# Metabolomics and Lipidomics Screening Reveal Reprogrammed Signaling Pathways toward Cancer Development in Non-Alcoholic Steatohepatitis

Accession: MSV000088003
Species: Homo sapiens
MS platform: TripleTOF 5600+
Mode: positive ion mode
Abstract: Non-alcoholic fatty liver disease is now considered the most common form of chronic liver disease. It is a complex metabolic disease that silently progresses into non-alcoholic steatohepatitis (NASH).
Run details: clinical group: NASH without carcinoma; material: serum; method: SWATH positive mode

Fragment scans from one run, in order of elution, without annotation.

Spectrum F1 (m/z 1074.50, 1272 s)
mz,intensity
531.3420,31
545.3155,29
563.3221,29
569.2938,37
575.3684,49
601.3845,35
613.3368,42
796.5164,37
1050.7439,55
1051.6389,30
1052.7449,31
1053.4967,42
1053.6116,30
1055.6207,35
1057.5297,28
1057.6818,28
1058.6486,46
1061.6787,35
1062.6195,66
1064.6133,33
1065.4795,28
1065.5699,36
1065.6965,40
1067.6644,100
1069.6293,36
1070.6692,67
1071.7314,32
1072.6006,73

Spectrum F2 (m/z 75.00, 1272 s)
mz,intensity
53.0005,11
53.0372,5
55.0531,3
58.9933,2
59.0484,100
60.0487,6
60.0801,4
61.0264,12
65.0382,2
68.0481,2
69.0432,13
70.0641,3

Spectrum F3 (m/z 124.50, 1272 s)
mz,intensity
53.0375,14
55.0552,9
58.0658,48
59.0499,100
59.0735,17
60.0498,9
65.0391,43
72.0816,19
73.0659,37
74.0709,9
77.0395,22
79.0549,13
80.0544,12
91.0548,17
93.0340,18
93.0563,9
103.0546,9
106.0657,10
107.0702,14
108.0771,21
109.0120,11
114.0924,13
115.0540,13
118.0876,86
119.0890,12
120.0813,10
121.0298,34
122.0961,27

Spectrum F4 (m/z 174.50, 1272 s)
mz,intensity
59.0491,11
69.0702,9
73.0653,11
91.0544,11
95.0864,9
102.0915,12
105.0695,10
107.0861,10
117.0627,16
129.0701,9
130.0697,11
131.0813,9
133.0691,12
135.0463,9
135.1036,16
143.0710,11
149.0247,36
150.0282,17
151.1096,9
152.1451,20
156.0841,9
158.0981,17
158.1558,100
159.1580,11
162.1202,12
163.1276,14
169.1257,9
170.0982,21

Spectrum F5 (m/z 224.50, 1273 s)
mz,intensity
55.0533,14
57.0695,17
67.0540,21
79.0529,17
81.0675,16
91.0515,17
93.0690,27
107.0826,17
119.0851,18
129.0667,23
135.1149,17
145.0677,14
145.1009,18
149.0227,93
159.0655,29
163.0987,17
163.1471,15
177.0551,15
177.1278,27
185.1331,18
203.0648,16
203.1432,19
204.1443,17
205.1599,100
214.0878,20
217.1087,19
219.1753,18
220.1828,40

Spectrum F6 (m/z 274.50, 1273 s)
mz,intensity
57.0700,4
95.0857,3
121.0288,4
133.0975,2
149.0234,100
150.0259,13
201.0483,3
205.0884,6
256.3004,6
270.2818,4

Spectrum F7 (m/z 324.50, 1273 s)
mz,intensity
57.0694,35
81.0703,35
89.0588,37
98.9822,35
112.8944,66
119.0833,34
121.1010,35
133.0977,41
139.0002,35
147.0784,60
149.1302,36
151.0976,93
263.2397,44
277.2182,87
279.2309,63
284.2582,33
297.2379,34
301.2180,50
304.3026,100
307.2446,59
309.2460,40
311.2601,100
312.3506,37
313.2828,42
314.1888,37
314.2644,43
317.1138,50
319.2684,51

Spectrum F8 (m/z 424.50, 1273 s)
mz,intensity
129.0184,25
133.0977,30
185.0816,39
239.1516,49
281.2504,27
357.2790,42
359.2970,40
361.3062,25
373.3102,28
375.3138,40
377.3061,70
383.2950,28
385.3100,36
387.3257,74
401.3240,50
403.3365,100
405.3384,100
406.3373,26
407.3310,41
409.3103,31
413.2261,35
413.3176,39
415.2726,33
415.3592,88
417.3557,50
418.3379,31
419.3187,69
421.3439,69

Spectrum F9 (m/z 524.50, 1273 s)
mz,intensity
279.2329,28
281.0506,44
327.1987,42
457.3641,40
473.3593,49
475.3801,80
476.3807,32
477.3881,28
491.3721,54
493.3886,72
501.3923,100
502.3927,41
503.3199,89
503.4005,34
504.3252,36
505.3303,98
506.3271,28
507.3553,90
508.3652,40
509.3699,66
510.3685,35
513.3556,56
515.3696,74
517.3864,46
519.4009,88
520.4056,41
521.3237,44
521.4166,42

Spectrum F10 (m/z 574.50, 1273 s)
mz,intensity
279.2317,22
295.2246,19
371.2283,35
501.3895,28
517.3869,37
519.4023,46
521.4195,31
535.3980,29
537.4141,44
550.3633,22
550.6282,34
551.3670,46
552.3922,32
553.4119,38
555.3496,50
557.3719,72
558.3676,26
559.3922,100
560.3971,44
561.4094,47
562.4211,32
563.4214,29
565.3481,19
567.2933,20
569.3016,27
570.4561,79
571.3395,40
571.4554,30

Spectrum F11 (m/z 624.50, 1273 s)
mz,intensity
184.0750,21
281.2494,21
355.0736,42
415.2558,35
511.2901,25
601.3939,31
603.4086,44
604.4141,26
605.4238,56
606.4406,20
607.3537,42
607.4442,38
609.4578,42
610.1879,74
610.4630,21
611.1871,47
611.3380,23
612.1821,31
613.3306,39
614.4867,100
615.4730,52
616.4729,24
617.3827,33
617.4611,20
619.4825,55
620.4818,23
621.4156,45
622.4163,21

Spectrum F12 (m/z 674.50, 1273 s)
mz,intensity
133.0849,16
184.0729,37
309.2774,37
429.0843,21
459.2785,20
650.4482,50
651.2874,18
651.4499,49
652.4288,20
653.4408,84
654.4354,40
655.4145,41
657.3623,16
657.4285,28
658.5085,100
659.4011,30
659.5099,39
660.4101,27
661.4066,59
662.4163,18
663.4284,80
664.4288,41
665.4254,54
666.4401,28
667.4518,19
669.3932,21
670.4691,35
671.4322,32

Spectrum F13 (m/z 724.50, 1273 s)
mz,intensity
184.0731,100
185.0780,8
309.2789,20
310.2815,8
701.4095,8
702.5345,34
703.5427,21
704.5460,11
705.4598,9
706.5367,13
707.5479,9
708.4736,12
709.4412,11
710.4349,8
711.4917,11
713.4527,14
714.5486,7
715.4415,11
716.4773,15
716.9840,7
717.4724,13
717.5520,7
718.4465,7
718.5402,8
719.4308,9
719.5708,10
720.5287,9
721.5060,8

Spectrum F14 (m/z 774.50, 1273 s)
mz,intensity
184.0719,34
185.0753,7
309.2754,2
737.4538,8
738.4532,3
739.4545,3
756.5531,7
757.5641,4
758.5676,100
759.5717,67
760.5803,46
761.5878,19
762.5898,6
766.5714,6
767.4830,2
768.5868,6
769.5705,5
770.5290,6
771.5194,2
772.5788,9

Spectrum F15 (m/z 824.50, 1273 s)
mz,intensity
184.0752,61
309.2804,9
761.4598,13
762.4659,7
763.4641,8
787.4891,4
796.5406,5
800.5480,7
801.5283,7
802.5139,4
804.5485,38
805.0430,7
805.5513,20
806.5732,82
807.5746,49
808.5894,100
809.5926,56
810.6050,88
811.6050,49
812.5857,25
814.5643,7
815.5622,6
816.5828,8
817.6119,7
819.6206,5
820.5317,70
821.5320,42
822.5441,41

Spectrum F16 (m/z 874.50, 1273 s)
mz,intensity
603.5411,62
796.5432,100
797.5286,72
820.5297,41
850.5770,69
851.5108,45
851.5848,54
854.4789,39
854.5443,59
855.4708,41
855.5425,70
856.5560,91
857.5548,40
858.5211,43
858.5971,51
859.0301,50
859.5909,55
860.6057,34
861.6894,42
863.5953,65
864.5353,41
864.6165,37
866.5325,59
868.5687,33
870.4874,62
870.5732,39
871.5652,52
872.5507,64

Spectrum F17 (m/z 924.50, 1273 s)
mz,intensity
485.3244,39
491.3191,36
515.3431,37
627.5284,52
796.5200,100
797.5385,61
798.5146,55
901.5338,76
902.4713,38
903.5149,40
904.4929,63
905.2802,46
905.4194,38
906.2593,53
906.5190,42
907.6479,48
909.5554,61
910.6078,42
911.5268,38
912.6035,42
913.5156,55
915.0253,44
915.4194,53
916.5908,53
918.5933,62
920.5583,46
922.0410,38
922.4758,40

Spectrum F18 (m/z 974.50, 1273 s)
mz,intensity
505.3168,55
513.3430,44
515.3690,39
525.2850,43
527.3085,53
529.3179,53
530.3214,38
533.3378,50
694.3643,57
796.5289,69
951.5916,45
952.6326,54
954.5808,54
954.6544,44
955.6050,40
958.5906,40
958.6867,46
960.6028,40
963.4565,66
963.5778,42
964.4719,66
964.7200,50
965.6738,92
966.6068,70
967.6642,62
969.6400,60
971.6810,100
972.6317,52

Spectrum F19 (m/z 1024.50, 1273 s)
mz,intensity
505.3162,52
507.3633,81
521.3254,47
529.3289,65
531.3541,78
533.3503,59
545.3052,100
547.3292,45
551.3128,66
553.3199,71
561.3028,46
569.2972,51
575.3770,81
576.3726,43
577.3831,49
579.4050,46
585.2598,43
796.5244,58
1002.6010,49
1004.6339,47
1005.6058,46
1007.6539,55
1008.6613,73
1009.6041,43
1013.5688,41
1015.6454,45
1017.6592,67
1020.6824,45

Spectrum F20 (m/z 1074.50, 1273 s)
mz,intensity
531.3351,41
537.4217,32
567.2801,32
573.3416,39
575.3802,36
615.3339,30
796.5240,100
797.5365,29
1051.5526,29
1051.7045,49
1053.6064,36
1054.6898,32
1056.6375,27
1058.6379,27
1059.5951,27
1061.7054,70
1062.5607,35
1062.6742,52
1062.8898,38
1063.6752,39
1065.2946,27
1065.7122,39
1068.6495,27
1068.7546,40
1068.8190,29
1070.7589,27
1071.6826,27
1072.6868,36

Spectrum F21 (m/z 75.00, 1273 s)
mz,intensity
51.0229,4
53.0027,17
53.0397,7
54.0058,2
55.0542,4
56.0495,3
58.0306,4
58.8651,4
59.0487,100
60.0486,11
60.0802,4
61.0271,8
65.0388,5
67.0587,2
69.0431,19
73.0628,6

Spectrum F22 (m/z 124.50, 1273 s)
mz,intensity
53.0403,7
55.0560,11
57.0670,7
58.0656,13
59.0499,100
59.0726,13
60.0466,16
61.0299,9
65.0399,38
66.0486,7
72.0838,16
73.0662,29
77.0395,20
78.0418,8
79.0548,19
91.0560,29
93.0593,14
106.0650,8
107.0766,9
108.0841,13
109.0121,9
111.0834,8
114.0932,16
116.0648,9
118.0880,51
119.0929,8
121.0291,24
122.0984,23

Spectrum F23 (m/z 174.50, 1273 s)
mz,intensity
57.0703,8
73.0654,10
77.0379,9
79.0551,7
81.0697,8
91.0541,12
102.0931,10
107.0567,6
107.0853,7
117.0664,7
121.0293,8
129.0687,9
130.0629,9
133.0705,8
135.0451,9
135.0932,6
148.0581,8
149.0258,36
150.0258,8
151.1136,7
152.1462,7
153.0684,10
158.0979,8
158.1547,100
159.1588,12
163.0430,12
163.1255,12
170.0986,17

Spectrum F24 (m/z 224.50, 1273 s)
mz,intensity
67.0540,25
81.0691,20
91.0513,23
93.0678,22
95.0838,21
107.0822,14
119.0828,16
121.0274,16
121.1002,17
129.0685,19
133.0979,23
140.9976,15
145.0995,19
149.0231,100
155.0804,16
161.1344,17
163.1451,18
177.1266,16
203.1437,21
205.1566,99
206.1615,17
207.0317,15
207.1646,21
208.1570,13
217.1069,24
217.1707,14
219.1727,29
220.1784,44

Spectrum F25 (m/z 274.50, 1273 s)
mz,intensity
57.0690,3
67.0521,2
81.0681,2
95.0839,3
121.0270,3
133.1009,2
135.1166,2
149.0228,100
150.0258,13
201.0506,2
205.0849,6
256.2970,5
270.2783,5

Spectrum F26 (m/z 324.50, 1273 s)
mz,intensity
69.0706,24
107.0806,31
111.1196,31
112.8966,24
133.0937,32
139.0031,29
147.0818,40
151.0970,44
185.1574,25
259.2200,26
277.2170,44
279.2324,43
281.2525,29
289.2827,26
291.2440,26
297.2570,32
301.2202,58
302.2130,30
304.2996,83
305.2482,30
305.2998,26
307.2500,35
309.2396,42
310.2211,29
311.2600,100
317.1202,41
317.2160,30
319.2842,39

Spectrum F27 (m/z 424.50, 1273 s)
mz,intensity
129.0185,22
133.0872,35
185.0806,31
239.1491,45
273.0717,21
281.2461,21
359.2928,29
377.3062,46
383.2953,25
385.3066,45
387.3253,44
389.3321,31
401.3094,28
403.3371,90
404.3415,21
405.3347,100
406.3441,24
407.3392,32
411.3256,40
413.2238,29
413.3326,38
415.2846,26
415.3519,79
417.3545,47
419.3212,66
420.3144,22
421.3383,73
422.3432,27

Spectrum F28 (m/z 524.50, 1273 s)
mz,intensity
281.0507,41
327.2015,43
419.3472,29
457.3711,31
473.3629,45
475.3837,73
476.3754,30
483.3813,29
491.3730,46
493.3909,55
501.3940,100
502.3946,43
503.3214,95
503.4014,31
504.3243,35
505.3344,84
506.3327,34
507.3561,92
508.3665,42
509.3696,69
513.3567,57
514.3573,27
515.3686,73
516.3719,30
517.3869,47
519.4033,83
520.4077,34
521.4167,45

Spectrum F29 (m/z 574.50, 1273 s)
mz,intensity
279.2328,21
371.2304,36
501.3947,21
517.3892,25
519.4042,32
535.3967,27
537.4146,31
550.3732,26
550.6276,30
551.3763,59
552.3774,21
553.4151,34
554.4140,25
555.3602,40
557.3743,71
558.3803,33
559.3962,100
560.4000,55
561.4133,52
562.4085,37
563.3315,20
563.4285,35
565.3581,26
569.3032,27
569.4341,22
570.4589,73
571.3432,47
571.4577,34

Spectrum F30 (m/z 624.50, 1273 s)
mz,intensity
184.0737,24
277.2149,26
355.0728,54
415.2541,29
437.2133,25
511.2930,24
601.3915,34
602.3937,30
603.4155,38
604.4161,24
605.4276,66
606.4363,33
607.3430,33
607.4485,39
608.3600,25
609.4647,29
610.1860,82
611.1873,51
612.1867,35
613.3278,42
614.4858,100
615.4760,65
617.3794,29
617.4550,34
619.3965,23
619.4813,69
620.4889,36
621.4106,41

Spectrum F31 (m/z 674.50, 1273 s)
mz,intensity
184.0725,38
309.2760,28
429.0887,25
459.2788,18
650.4405,66
651.2669,20
651.4552,73
652.4445,36
653.3058,19
653.4359,96
654.4398,38
655.4330,26
657.4487,33
658.5108,100
659.4039,45
659.5132,32
660.4117,25
661.4124,65
662.4158,32
663.4284,88
664.4293,41
665.4330,69
666.4235,24
667.4435,24
669.4243,29
670.4523,33
671.4427,39
672.4523,19

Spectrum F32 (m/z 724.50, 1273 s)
mz,intensity
184.0723,100
185.0735,9
309.2746,19
701.3949,13
701.4883,7
702.4146,10
702.5314,28
703.4469,8
703.5422,17
704.4633,6
705.4119,8
706.5366,18
707.4808,11
707.5535,7
708.4556,9
711.4611,13
713.5156,8
715.4664,13
716.4758,15
716.5355,11
716.9740,8
717.4856,16
718.5513,9
719.4501,9
719.5662,19
720.5571,10
721.4777,7
721.5588,6

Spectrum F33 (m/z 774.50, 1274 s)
mz,intensity
184.0723,34
185.0764,6
309.2775,3
737.4488,7
738.4594,4
739.4613,2
754.5280,2
756.5546,4
757.5464,4
758.5668,100
759.5704,65
760.5776,47
761.5847,20
762.5856,5
766.5665,4
767.5052,2
768.5909,4
769.5792,5
770.5109,3
771.5118,3
772.5736,7

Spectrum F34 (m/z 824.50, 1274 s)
mz,intensity
184.0735,55
185.0758,5
309.2802,7
550.5240,5
761.4540,8
785.4392,8
800.5334,7
801.5469,8
802.5604,5
804.5443,34
805.0444,7
805.5489,21
806.5730,65
807.5748,40
808.5855,100
809.5888,48
810.6007,79
811.5995,47
812.5667,17
812.6602,6
813.5674,7
814.5639,8
815.5699,7
816.5847,9
818.5969,7
820.5280,62
821.5380,35
822.5400,36

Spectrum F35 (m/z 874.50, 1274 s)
mz,intensity
184.0738,38
503.2897,35
603.5353,41
796.5275,93
797.5377,47
850.5657,73
851.5712,42
852.5258,37
854.4926,77
855.5311,100
856.5272,77
856.5920,34
857.5688,51
858.5631,36
859.5634,33
859.6631,34
860.1025,39
861.6666,33
862.5462,38
863.5547,35
866.5237,54
867.5305,40
868.5049,33
869.5728,38
870.4659,38
870.5444,43
872.4844,48
872.5557,78

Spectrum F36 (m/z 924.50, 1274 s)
mz,intensity
481.3413,39
507.3690,59
627.5374,90
796.5126,74
797.5237,50
887.6165,57
900.6547,51
901.5152,76
903.5239,55
904.4906,38
904.6467,49
905.5170,49
906.2654,40
906.5170,42
906.6212,60
907.5359,51
907.6500,57
908.5358,76
910.5375,100
912.5911,61
914.6198,51
917.6049,53
918.4673,43
918.5663,41
919.5092,64
921.5359,38
921.9939,51
922.6606,68

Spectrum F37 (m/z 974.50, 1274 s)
mz,intensity
475.3513,43
492.3368,42
497.3279,34
499.2878,41
503.3217,77
505.3317,83
507.3538,59
508.3729,45
509.3779,35
513.3660,44
517.3621,35
520.3054,35
523.3531,32
529.3323,80
531.3423,100
535.2672,35
573.3423,33
797.5278,41
951.5941,40
952.6279,34
954.6370,40
963.6591,43
964.1926,33
965.5262,39
965.7085,48
967.6174,38
969.5975,45
971.6436,55

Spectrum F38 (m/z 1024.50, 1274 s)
mz,intensity
501.2949,45
523.3448,45
531.3488,92
535.2774,71
545.3161,53
547.3369,47
555.3687,43
559.3911,54
560.4069,64
567.2730,47
569.3087,63
577.3826,56
796.5171,70
799.5004,48
1002.4926,72
1002.6778,50
1005.6876,57
1008.6694,43
1009.6865,66
1010.7610,45
1011.5881,68
1013.4953,45
1013.5873,100
1016.6442,57
1017.0366,59
1017.5970,59
1019.3730,75
1019.5950,57

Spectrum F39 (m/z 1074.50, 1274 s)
mz,intensity
535.3011,36
537.4074,40
561.3112,54
573.3573,42
575.3542,35
581.3961,33
587.3220,41
607.2791,35
796.5323,83
797.5513,64
798.5496,56
1051.7091,35
1052.5708,39
1053.7015,70
1054.7180,54
1055.6085,47
1056.7445,56
1058.6594,39
1059.5713,37
1059.6934,37
1060.6267,68
1063.5760,58
1064.6914,35
1065.6522,37
1065.7306,39
1067.6417,45
1069.5023,39
1069.6702,100

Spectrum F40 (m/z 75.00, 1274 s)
mz,intensity
53.0014,15
53.0393,4
54.0026,3
55.0535,4
58.0274,6
59.0486,100
60.0479,4
60.0786,3
61.0286,12
65.0384,2
69.0450,8
70.0665,4

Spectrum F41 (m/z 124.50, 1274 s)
mz,intensity
55.0552,12
58.0662,21
59.0493,100
59.0730,12
65.0386,44
70.0653,9
72.0821,10
73.0646,23
77.0396,18
78.0309,7
79.0528,11
80.0506,10
86.0968,8
89.0595,8
91.0530,19
92.0517,9
93.0567,12
106.0642,12
107.0724,10
108.0804,15
109.0125,10
114.0914,8
117.0626,14
118.0876,61
119.0859,7
121.0286,20
121.0881,17
122.0965,15

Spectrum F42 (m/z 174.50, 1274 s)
mz,intensity
55.0538,8
57.0682,10
73.0640,13
79.0540,8
91.0543,16
93.0638,11
102.0898,14
105.0684,10
117.0602,10
121.0270,12
121.0772,10
135.0443,13
135.1033,18
144.0776,13
145.0803,9
149.0211,51
151.1081,11
152.1419,11
158.0951,16
158.1517,100
159.1588,18
160.1108,9
161.0979,10
162.1184,12
163.0399,11
163.1215,9
171.1475,11
172.0985,10

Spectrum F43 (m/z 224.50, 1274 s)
mz,intensity
79.0532,15
81.0679,14
91.0535,21
93.0690,19
105.0685,18
107.0850,14
119.0832,16
121.1016,14
129.0701,14
141.0000,16
145.0988,20
149.0221,95
150.0281,13
159.0661,21
161.1332,16
163.1455,18
173.0824,18
177.0563,15
177.1295,14
181.1189,14
205.1577,100
206.1605,18
207.1727,20
214.0938,19
217.1091,16
219.1721,18
220.1785,50
221.1520,14

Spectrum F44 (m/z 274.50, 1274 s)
mz,intensity
57.0692,3
81.0686,3
95.0843,2
121.0293,4
149.0231,100
150.0273,12
201.0466,2
205.0842,6
251.1933,3
256.2961,6
270.2773,3

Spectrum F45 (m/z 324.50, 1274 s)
mz,intensity
91.0536,26
112.8958,39
121.1012,25
133.0940,42
147.0785,63
151.0997,43
173.0793,24
199.1681,31
207.2097,23
233.2283,26
235.2089,23
253.2226,41
277.2188,32
279.2322,40
289.2588,31
301.1430,40
301.2212,67
303.2341,27
304.2464,27
304.3013,49
305.2506,37
307.2602,60
309.2755,30
311.2596,100
312.2603,28
315.2515,38
317.1150,50
319.2747,65

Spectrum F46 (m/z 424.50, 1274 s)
mz,intensity
133.0894,44
161.1290,27
185.0775,34
239.1499,87
273.0788,25
281.2455,30
357.2764,29
359.2917,30
373.3064,24
377.3086,53
385.3069,48
387.3228,77
389.3267,43
391.3159,47
393.3114,25
401.3067,27
403.3343,100
404.3496,30
405.3336,87
407.3277,43
409.3236,25
411.3190,31
413.3260,58
415.2866,31
415.3482,89
417.3481,61
419.3184,59
421.3443,97

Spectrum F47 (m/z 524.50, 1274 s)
mz,intensity
281.0521,38
327.2021,44
419.3481,27
457.3685,35
473.3639,41
475.3826,71
491.3740,50
493.3871,53
501.3931,93
502.3979,37
503.3217,100
503.4060,29
504.3266,31
505.3315,72
505.4167,27
506.3326,36
507.3591,83
508.3660,38
509.3756,59
513.3564,55
515.3705,69
516.3760,28
517.3848,50
518.3828,26
519.4022,77
520.4056,45
521.3267,36
521.4150,41

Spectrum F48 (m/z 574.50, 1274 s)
mz,intensity
279.2291,19
371.2261,36
517.3835,25
519.4031,38
521.4203,25
535.3975,22
537.4152,34
550.3637,22
550.6270,35
551.3708,45
552.3770,28
553.4055,45
555.3424,32
557.3691,79
558.3669,36
559.3919,100
560.3950,39
561.4060,48
562.4171,23
563.4233,29
564.3837,26
565.3542,28
569.2938,28
569.4071,26
570.4528,75
571.3364,44
571.4578,31
572.3414,18

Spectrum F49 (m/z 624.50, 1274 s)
mz,intensity
184.0741,35
277.2157,29
355.0724,55
415.2546,34
511.2871,28
591.4603,28
601.3898,31
602.3981,26
603.3994,49
604.4092,29
605.4247,67
606.4416,29
607.3614,33
607.4322,43
609.4598,57
610.1839,84
610.4550,32
611.1865,54
612.1804,36
613.3284,35
614.4835,94
615.3611,33
615.4785,69
617.4060,56
619.4804,100
620.4686,50
621.4177,60
622.4169,25

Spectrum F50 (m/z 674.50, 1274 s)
mz,intensity
184.0743,36
309.2773,33
429.0918,26
459.2783,19
616.1738,17
647.3659,14
650.4479,60
651.4480,79
652.4422,29
653.3393,16
653.4387,74
654.4353,35
655.4080,23
657.4249,52
658.5053,93
659.3961,47
659.5135,26
660.4914,16
661.4113,44
662.4155,23
663.4216,100
664.4295,51
665.4202,55
666.4442,26
667.4359,17
670.4534,33
671.4232,27
672.4472,20

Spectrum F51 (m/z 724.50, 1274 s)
mz,intensity
184.0722,100
185.0760,8
309.2788,23
699.4836,7
701.4187,17
702.5345,33
703.4256,11
703.5453,21
704.5654,7
705.4332,9
706.5376,14
707.5244,10
708.4781,10
711.4889,16
712.4520,7
713.4405,7
714.5354,10
716.4769,17
716.5547,6
716.9881,9
717.4949,14
718.4155,8
718.5676,11
719.4459,9
719.5652,16
720.5682,6
721.4812,9
722.5156,10
